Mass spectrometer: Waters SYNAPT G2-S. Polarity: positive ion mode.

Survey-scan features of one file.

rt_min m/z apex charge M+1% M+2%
0.56 129.014 1.7e4 - - -
0.56 144.991 8.0e3 - - -
0.62 170.091 1.5e5 - - -
0.62 110.070 2.5e4 - - -
0.71 114.065 5.0e5 - - -
0.71 160.096 1.8e5 - - -
0.71 118.085 3.8e4 - - -
0.71 132.076 3.1e4 - - -
0.71 198.051 1.3e4 - - -
0.71 136.047 1.0e4 - - -
0.71 182.056 9.0e3 - - -
0.77 144.101 3.0e6 1 6 -
0.77 212.101 3.2e4 - - -
0.77 196.867 1.1e4 - - -
0.77 124.086 1.1e4 - - -
0.77 217.153 9.2e3 - - -
0.77 166.083 6.7e3 - - -
0.77 132.064 4.9e3 - - -
0.77 552.183 4.2e3 - - -
0.77 102.054 4.0e3 - - -
0.77 180.893 3.6e3 - - -
0.85 144.065 2.4e4 - - -
0.85 153.065 2.3e4 - - -
0.85 150.076 1.5e4 - - -
0.85 341.044 1.1e4 - - -
0.85 145.048 8.5e3 - - -
0.85 204.084 6.8e3 - - -
0.85 188.101 5.6e3 - - -
0.85 136.038 5.4e3 - - -
0.85 128.070 5.1e3 - - -
0.85 252.970 4.5e3 - - -
0.85 160.132 4.1e3 - - -
0.91 204.121 3.6e4 - - -
0.91 142.085 2.1e4 - - -
0.91 137.045 1.3e4 - - -
0.91 290.132 7.0e3 - - -
0.91 141.040 6.5e3 - - -
0.91 230.987 4.1e3 - - -
0.91 226.117 3.9e3 - - -
0.99 215.014 1.1e5 1 6 -
